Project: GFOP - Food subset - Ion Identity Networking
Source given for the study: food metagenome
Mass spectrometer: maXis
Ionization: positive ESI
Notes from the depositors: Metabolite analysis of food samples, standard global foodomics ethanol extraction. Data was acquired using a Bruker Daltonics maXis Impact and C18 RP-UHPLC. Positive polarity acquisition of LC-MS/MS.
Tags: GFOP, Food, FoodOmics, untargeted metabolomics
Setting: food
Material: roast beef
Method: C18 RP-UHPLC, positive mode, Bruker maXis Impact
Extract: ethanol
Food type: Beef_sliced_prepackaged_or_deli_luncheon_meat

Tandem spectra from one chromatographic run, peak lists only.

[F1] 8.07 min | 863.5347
MZ  height %
89.060  6
133.085  13
177.112  6
255.234  19
283.264  73
284.267  18
437.244  4
860.017  7
860.513  6
863.529  100

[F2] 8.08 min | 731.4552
MZ  height %
89.062  1
133.086  2
177.115  1
255.233  2
256.234  1
283.263  14
284.266  3
727.934  2
728.422  1
731.454  100

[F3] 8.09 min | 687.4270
MZ  height %
133.085  2
177.114  1
184.074  2
255.228  2
256.237  1
283.263  12
284.266  3
683.909  1
685.382  1
687.428  100

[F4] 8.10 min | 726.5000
MZ  height %
89.061  5
111.043  4
133.087  10
155.070  5
255.231  69
256.235  9
283.263  100
284.266  19
305.162  4
437.238  4

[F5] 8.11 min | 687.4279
MZ  height %
89.061  2
133.087  2
184.074  2
255.232  1
283.263  34
284.268  7
437.239  1
683.907  4
684.413  2
687.428  100

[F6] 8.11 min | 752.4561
MZ  height %
89.061  4
133.087  7
177.110  4
255.231  5
283.263  74
284.266  18
749.447  12
749.949  9
750.445  8
752.454  100

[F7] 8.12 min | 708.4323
MZ  height %
133.085  9
177.111  5
184.074  6
255.233  5
283.263  93
284.267  19
705.418  17
705.926  10
706.426  6
708.427  100

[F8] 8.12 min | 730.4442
MZ  height %
89.061  3
133.086  10
177.115  4
255.232  15
283.263  85
284.266  16
727.429  17
727.932  8
728.446  4
730.439  100

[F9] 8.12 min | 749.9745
MZ  height %
89.061  3
133.088  9
177.113  5
227.204  3
283.264  100
284.267  21
327.207  2
393.214  3
543.382  2
631.434  3

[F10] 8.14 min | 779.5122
MZ  height %
255.231  7
256.236  6
257.237  2
283.263  2
752.456  2
752.959  1
775.470  3
775.969  3
776.479  2
779.515  100

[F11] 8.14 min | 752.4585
MZ  height %
89.061  5
133.086  8
255.232  13
283.263  69
284.266  17
749.446  10
749.945  7
750.454  4
750.947  4
752.454  100

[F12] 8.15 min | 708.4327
MZ  height %
133.087  8
184.074  6
227.199  4
255.232  26
283.263  71
284.268  11
705.419  11
705.919  12
706.420  5
708.427  100

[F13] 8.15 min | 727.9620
MZ  height %
89.061  4
133.087  10
177.112  4
221.135  1
255.231  100
256.236  13
283.264  37
284.266  9
299.263  2
713.507  2

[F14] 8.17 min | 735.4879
MZ  height %
184.074  2
255.232  5
256.236  4
257.238  2
283.264  5
708.428  2
708.918  3
731.941  7
732.455  7
735.488  100

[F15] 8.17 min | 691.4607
MZ  height %
255.233  3
256.236  2
257.239  1
283.265  1
284.261  1
664.897  1
687.911  1
688.435  1
689.453  1
691.460  100

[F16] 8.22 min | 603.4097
MZ  height %
256.227  2
603.410  100

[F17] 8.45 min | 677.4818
MZ  height %
184.074  66
311.295  16
675.107  5
677.480  100

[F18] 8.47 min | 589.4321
MZ  height %
283.266  3
311.297  2
426.317  2
426.827  1
587.547  2
589.430  100

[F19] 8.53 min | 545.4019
MZ  height %
283.265  20
545.403  100

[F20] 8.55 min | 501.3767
MZ  height %
283.262  10
501.377  100

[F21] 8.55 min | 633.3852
MZ  height %
89.060  3
133.085  6
283.262  42
284.265  7
311.295  17
312.296  3
426.319  5
437.238  4
631.392  3
633.384  100

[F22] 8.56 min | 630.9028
MZ  height %
89.059  13
99.047  6
133.084  12
283.223  7
283.262  100
284.268  22
311.295  43
312.290  14
525.285  6

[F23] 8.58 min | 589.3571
MZ  height %
89.060  1
177.111  1
283.262  32
284.266  7
349.174  1
391.198  2
426.316  1
586.348  1
587.556  1
589.356  100

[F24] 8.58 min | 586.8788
MZ  height %
89.058  3
111.045  2
133.086  8
155.066  2
283.263  100
284.266  19
285.268  3
311.296  2
312.296  2
391.194  2

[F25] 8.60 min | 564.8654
MZ  height %
87.045  2
95.087  4
111.044  2
133.085  6
239.238  3
282.258  2
283.263  100
284.265  17
393.209  2
435.224  3

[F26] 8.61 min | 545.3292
MZ  height %
133.084  1
283.263  37
284.265  7
285.273  1
347.167  1
349.185  1
435.220  1
542.322  1
542.819  1
545.330  100

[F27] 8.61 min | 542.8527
MZ  height %
89.061  2
95.087  2
99.047  2
133.085  4
283.262  100
284.266  22
285.264  3
331.174  2
391.199  3
435.222  2

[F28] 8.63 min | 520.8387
MZ  height %
89.060  4
99.046  2
133.086  5
184.073  2
239.237  2
283.263  100
284.266  29
303.142  2
347.166  2
435.213  2

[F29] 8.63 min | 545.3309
MZ  height %
283.263  65
284.266  16
285.273  4
545.329  100

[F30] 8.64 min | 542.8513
MZ  height %
133.088  6
144.078  6
283.262  100
284.266  21
311.292  6

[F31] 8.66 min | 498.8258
MZ  height %
238.093  8
283.263  100
284.268  25
303.142  5

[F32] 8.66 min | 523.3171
MZ  height %
133.087  5
177.113  4
184.074  5
283.262  100
284.267  17
523.315  37

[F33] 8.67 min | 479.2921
MZ  height %
133.082  5
204.085  3
283.264  54
284.267  9
476.281  16
476.784  8
477.287  3
479.290  100

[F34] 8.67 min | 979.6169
MZ  height %
133.084  2
227.204  2
283.263  22
284.266  13
285.270  2
835.673  3
854.526  1
979.617  100

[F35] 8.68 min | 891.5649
MZ  height %
133.085  1
177.112  1
283.263  6
284.266  5
285.268  1
311.297  1
887.612  1
888.617  1
891.565  100

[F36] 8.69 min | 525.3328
MZ  height %
89.059  3
283.263  54
284.268  14
333.188  4
522.597  4
522.824  3
523.310  6
523.824  4
525.332  100

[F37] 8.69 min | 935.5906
MZ  height %
133.085  6
227.199  5
283.263  30
284.266  9
305.977  2
311.290  2
700.455  2
854.530  2
935.591  100

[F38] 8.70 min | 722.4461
MZ  height %
89.060  4
133.085  6
311.294  63
312.298  20
313.296  2
481.266  3
719.428  6
719.936  4
720.434  2
722.442  100

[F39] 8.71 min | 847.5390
MZ  height %
133.087  1
184.074  2
283.263  5
284.267  4
285.268  1
311.294  2
312.299  1
810.489  1
847.539  100

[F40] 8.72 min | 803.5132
MZ  height %
133.083  1
184.073  11
185.077  1
283.264  2
284.266  2
285.270  1
311.294  4
312.298  1
803.514  100

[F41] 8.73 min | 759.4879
MZ  height %
133.085  1
184.074  4
283.265  2
284.267  2
285.273  1
311.296  6
312.298  1
722.441  1
759.487  100

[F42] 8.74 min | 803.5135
MZ  height %
184.073  59
185.077  3
227.202  2
283.261  4
284.263  4
311.292  10
312.298  2
744.956  3
766.481  3
803.514  100

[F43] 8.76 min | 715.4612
MZ  height %
89.062  2
109.100  1
133.084  2
184.073  2
199.167  1
283.264  1
311.295  9
312.298  2
459.220  1
715.460  100

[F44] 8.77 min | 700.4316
MZ  height %
89.058  3
199.172  7
227.203  4
243.120  3
311.295  45
312.293  10
697.419  3
697.913  5
698.413  3
700.429  100

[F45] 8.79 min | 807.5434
MZ  height %
133.086  1
184.073  30
227.199  1
283.263  4
284.264  5
285.271  2
311.296  1
804.512  2
805.536  1
807.545  100

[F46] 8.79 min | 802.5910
MZ  height %
89.059  4
133.085  8
177.114  4
184.073  54
185.075  3
283.263  100
284.266  21
285.268  2
785.562  2
802.591  6

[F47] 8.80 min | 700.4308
MZ  height %
89.062  4
177.113  5
199.169  11
227.201  11
283.261  8
311.294  37
312.301  16
697.922  4
700.430  100

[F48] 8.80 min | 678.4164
MZ  height %
89.058  5
133.086  10
184.074  5
227.202  8
311.296  42
312.299  11
675.077  7
675.412  6
675.904  4
678.420  100

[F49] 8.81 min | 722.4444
MZ  height %
133.083  6
184.077  6
311.296  27
312.296  6
719.494  100
720.395  5
720.497  55
722.443  66

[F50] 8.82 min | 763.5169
MZ  height %
133.082  1
177.113  1
184.073  3
283.264  3
284.266  4
285.270  1
311.298  1
760.496  2
761.466  1
763.518  100

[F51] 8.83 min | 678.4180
MZ  height %
227.197  4
311.294  14
674.730  4
675.078  3
675.464  100
676.472  53
678.414  32

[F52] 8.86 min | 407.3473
MZ  height %
124.999  5
184.074  100
185.075  5
264.269  45
265.271  12

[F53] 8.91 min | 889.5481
MZ  height %
133.084  8
184.074  7
199.169  60
200.171  8
227.200  68
228.204  12
835.671  7
887.059  5
887.570  6
889.543  100

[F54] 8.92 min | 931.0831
MZ  height %
133.086  18
177.113  14
199.169  81
200.173  12
227.200  100
228.206  16
229.203  5
569.314  5
867.533  5
868.026  5

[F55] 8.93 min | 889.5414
MZ  height %
133.087  5
177.114  4
184.074  3
199.170  45
200.173  9
227.201  48
228.203  8
887.057  3
887.540  3
889.542  100

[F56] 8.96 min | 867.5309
MZ  height %
89.061  2
133.085  3
184.072  5
199.169  38
200.174  6
227.201  50
228.203  8
865.043  3
865.535  2
867.527  100

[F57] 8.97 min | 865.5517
MZ  height %
89.061  7
133.086  13
155.148  5
177.112  7
184.073  8
199.170  92
200.172  12
227.200  100
228.204  13
865.546  5

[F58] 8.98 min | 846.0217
MZ  height %
133.086  4
184.073  14
199.169  41
200.173  7
227.201  45
228.202  6
823.508  2
842.502  2
843.018  2
846.016  100

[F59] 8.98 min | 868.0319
MZ  height %
133.087  3
184.073  5
199.169  37
200.173  6
227.199  41
228.205  6
801.492  3
865.049  3
865.534  3
868.030  100

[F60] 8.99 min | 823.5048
MZ  height %
133.085  5
177.113  2
184.073  54
199.169  36
200.173  6
227.200  44
228.204  7
820.494  3
821.504  2
823.502  100

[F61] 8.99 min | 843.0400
MZ  height %
89.061  6
133.084  13
177.112  5
183.176  5
184.074  43
199.169  93
200.171  14
227.201  100
228.202  16
255.235  4

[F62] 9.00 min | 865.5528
MZ  height %
89.061  7
133.085  14
177.113  6
184.073  21
199.168  81
200.173  7
227.201  100
228.202  16
255.228  6
801.508  5

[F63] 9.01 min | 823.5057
MZ  height %
133.084  4
184.073  55
185.076  2
199.169  32
200.172  4
227.200  41
228.204  7
820.482  3
820.997  2
823.502  100

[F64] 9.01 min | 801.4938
MZ  height %
133.087  4
184.073  81
185.075  3
199.169  36
200.171  5
227.200  41
228.202  5
243.122  2
799.481  2
801.488  100

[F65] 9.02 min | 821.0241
MZ  height %
133.085  12
177.113  5
184.072  55
185.077  6
199.169  100
200.173  11
227.200  97
228.205  12
437.237  4
481.260  4

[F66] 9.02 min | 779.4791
MZ  height %
133.084  5
177.113  3
183.176  3
184.073  9
199.169  39
200.174  6
227.200  45
228.204  6
776.469  3
779.476  100

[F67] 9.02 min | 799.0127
MZ  height %
133.085  8
177.111  4
183.173  3
184.073  100
185.077  6
199.169  75
200.172  9
227.201  93
228.204  9
229.208  4

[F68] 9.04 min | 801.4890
MZ  height %
133.087  3
184.073  65
185.077  4
199.169  30
200.172  3
227.201  31
228.202  6
255.233  2
798.974  2
801.489  100

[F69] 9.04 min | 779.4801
MZ  height %
133.085  3
184.073  5
199.169  40
200.172  5
227.201  38
228.202  7
255.231  2
437.241  2
776.956  2
779.476  100

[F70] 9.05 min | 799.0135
MZ  height %
89.061  4
133.085  7
184.073  100
185.077  4
199.169  52
200.176  7
227.200  65
228.204  9
255.231  4
481.265  3

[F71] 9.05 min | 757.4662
MZ  height %
133.086  6
155.143  4
184.074  18
199.169  38
200.173  7
227.200  42
228.204  11
255.230  2
755.455  4
757.463  100

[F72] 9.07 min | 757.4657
MZ  height %
89.061  2
133.086  3
184.073  12
199.169  28
200.172  2
227.200  35
228.202  7
255.228  3
754.457  2
757.463  100

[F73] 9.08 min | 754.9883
MZ  height %
89.062  4
133.086  11
155.143  5
177.112  4
184.075  13
199.169  75
200.171  7
227.200  100
228.205  12
255.228  6

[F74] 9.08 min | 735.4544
MZ  height %
89.061  2
133.086  2
183.174  2
184.074  2
199.170  38
200.173  5
227.201  32
228.200  5
311.294  2
735.451  100

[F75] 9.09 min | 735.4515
MZ  height %
89.060  2
133.086  5
155.141  2
184.071  3
199.169  35
200.171  5
227.200  37
228.203  6
255.233  2
735.449  100

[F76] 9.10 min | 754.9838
MZ  height %
89.061  11
133.085  19
171.137  12
184.073  15
199.169  67
200.173  18
227.201  100
228.203  20
255.230  13
481.259  6

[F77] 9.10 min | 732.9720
MZ  height %
89.060  7
95.085  5
133.087  11
183.176  6
184.074  10
199.170  94
200.172  10
227.201  100
228.204  16
255.233  5

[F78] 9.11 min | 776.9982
MZ  height %
133.087  24
171.139  16
184.074  88
199.169  73
200.172  9
227.199  100
228.202  12
255.231  25
481.268  8
713.449  11

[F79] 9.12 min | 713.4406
MZ  height %
89.060  2
133.084  3
183.177  2
199.169  36
200.173  3
227.201  41
228.205  5
255.235  2
711.444  2
713.438  100

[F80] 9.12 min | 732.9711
MZ  height %
133.089  10
155.141  13
171.139  6
183.177  9
184.073  8
199.169  80
200.173  14
227.201  100
228.204  10
255.231  10

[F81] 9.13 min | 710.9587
MZ  height %
85.103  7
89.061  11
171.139  6
199.093  7
199.169  66
200.171  8
227.162  8
227.201  100
228.206  8
255.233  14

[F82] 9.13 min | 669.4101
MZ  height %
133.084  5
199.167  18
227.199  14
228.203  4
311.295  19
312.299  4
393.204  3
622.024  9
667.409  4
669.409  100

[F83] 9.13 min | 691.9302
MZ  height %
89.059  4
177.113  4
183.172  4
184.075  5
199.169  49
200.169  6
227.199  41
228.202  7
255.232  4
691.926  100

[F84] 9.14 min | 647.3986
MZ  height %
89.059  3
133.085  3
199.169  4
227.200  4
311.294  28
312.302  8
337.103  3
347.165  1
391.192  2
647.397  100

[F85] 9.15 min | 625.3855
MZ  height %
311.294  8
393.969  3
455.990  2
475.993  3
477.990  4
540.006  9
558.015  4
622.028  100
623.031  25
625.384  27

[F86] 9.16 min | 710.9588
MZ  height %
199.169  71
227.201  100
228.202  20
707.457  7

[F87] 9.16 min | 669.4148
MZ  height %
133.084  5
155.144  5
199.169  16
227.199  37
228.202  4
311.289  6
312.295  7
622.029  8
669.412  100

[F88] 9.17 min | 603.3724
MZ  height %
99.045  1
133.085  2
311.228  1
311.294  28
312.296  6
313.300  1
435.227  1
437.243  1
479.244  1
603.371  100

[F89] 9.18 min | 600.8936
MZ  height %
89.062  3
99.043  3
111.045  2
133.083  3
177.111  3
311.294  100
312.297  24
313.302  2
375.203  2
479.242  3

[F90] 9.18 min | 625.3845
MZ  height %
413.977  2
415.973  2
475.995  2
477.990  4
540.006  10
541.008  2
558.017  4
622.029  100
623.033  26
625.385  4

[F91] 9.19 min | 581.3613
MZ  height %
89.061  1
95.088  1
133.088  1
311.294  31
312.298  7
313.304  1
391.194  1
435.215  1
479.246  1
581.359  100

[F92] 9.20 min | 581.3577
MZ  height %
89.060  1
133.085  1
311.295  28
312.298  6
313.295  1
391.196  1
435.219  1
437.231  1
479.242  1
581.358  100

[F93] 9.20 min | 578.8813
MZ  height %
89.056  3
133.086  7
267.270  2
311.294  100
312.298  20
313.302  3
375.201  2
391.197  2
435.224  3
437.236  2

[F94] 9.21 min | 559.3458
MZ  height %
89.062  1
111.043  1
133.085  1
311.294  25
312.298  6
313.301  1
347.166  1
391.194  1
435.223  1
559.345  100

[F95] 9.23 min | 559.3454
MZ  height %
99.044  1
123.116  1
133.086  1
227.203  1
311.295  29
312.298  7
313.300  1
375.200  1
391.187  1
559.345  100

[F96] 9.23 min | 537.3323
MZ  height %
133.082  1
311.294  25
312.294  5
313.302  1
347.168  1
391.195  1
392.195  1
477.239  1
534.325  1
537.331  100

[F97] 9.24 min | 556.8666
MZ  height %
311.295  100
312.299  33
426.320  5

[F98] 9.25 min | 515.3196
MZ  height %
89.062  1
99.045  1
133.083  2
311.294  26
312.299  8
417.314  1
512.306  1
515.319  100

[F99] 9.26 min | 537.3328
MZ  height %
171.136  3
282.276  2
311.249  2
311.293  33
312.299  11
537.332  100

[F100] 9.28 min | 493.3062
MZ  height %
311.290  29
312.297  6
493.307  100

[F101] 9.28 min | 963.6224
MZ  height %
133.086  1
199.169  1
227.201  11
228.202  1
311.295  8
312.298  6
313.299  1
960.681  1
961.608  3
963.622  100

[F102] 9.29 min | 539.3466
MZ  height %
133.083  2
144.079  3
282.281  2
311.296  42
312.294  8
377.215  3
536.333  4
537.334  6
537.833  4
539.347  100

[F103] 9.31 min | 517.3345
MZ  height %
184.071  2
311.295  41
312.298  9
377.214  3
426.821  2
515.324  4
517.335  100

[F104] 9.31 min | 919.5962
MZ  height %
133.086  3
184.072  6
227.200  17
228.202  2
311.295  7
312.299  5
837.507  1
916.645  1
917.581  15
919.596  100

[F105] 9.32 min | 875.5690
MZ  height %
133.086  1
184.075  1
227.200  3
311.294  5
312.297  4
313.296  1
873.555  11
875.570  100

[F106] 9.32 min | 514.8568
MZ  height %
311.296  100
312.298  41

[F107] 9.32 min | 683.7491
MZ  height %
133.085  9
227.200  83
228.205  8
437.233  5
624.702  5
639.396  6
683.746  100

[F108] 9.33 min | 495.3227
MZ  height %
311.292  22
495.323  100

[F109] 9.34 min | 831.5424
MZ  height %
184.073  41
185.076  3
227.201  3
311.295  3
312.295  2
652.602  4
776.590  4
777.601  1
829.525  3
831.544  100

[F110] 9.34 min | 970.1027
MZ  height %
133.087  6
177.113  3
227.200  76
228.204  12
255.232  4
831.544  2
967.117  4
967.651  41
968.117  2
970.098  100

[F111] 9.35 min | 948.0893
MZ  height %
133.086  8
177.113  4
199.168  2
227.200  86
228.204  16
311.293  4
945.105  3
945.605  6
946.104  3
948.085  100

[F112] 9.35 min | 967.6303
MZ  height %
133.086  8
199.169  4
227.201  100
228.204  15
255.232  6
881.545  7
882.047  5
882.543  4
963.622  5
964.632  6

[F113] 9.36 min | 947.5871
MZ  height %
89.060  3
133.086  8
177.113  2
199.170  3
227.201  82
228.204  15
255.231  3
945.107  4
945.604  4
947.584  100

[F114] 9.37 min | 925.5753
MZ  height %
133.086  8
177.111  3
183.175  2
227.200  85
228.204  14
255.232  2
921.609  3
923.095  3
923.627  38
925.571  100

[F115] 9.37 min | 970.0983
MZ  height %
133.085  4
199.169  4
227.200  61
228.203  10
255.230  4
882.543  4
903.558  6
904.061  6
967.619  6
970.098  100

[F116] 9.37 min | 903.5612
MZ  height %
89.060  3
133.086  8
177.112  3
199.169  3
227.201  94
228.204  16
255.234  2
311.293  2
901.566  3
903.558  100

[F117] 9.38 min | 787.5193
MZ  height %
133.086  3
184.073  100
185.076  7
227.201  10
311.292  4
395.346  3
605.557  3
785.484  3
785.526  5
787.516  51

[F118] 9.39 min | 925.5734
MZ  height %
89.061  2
133.086  5
177.112  2
199.170  2
227.200  76
228.203  12
255.233  3
923.094  3
923.607  3
925.571  100
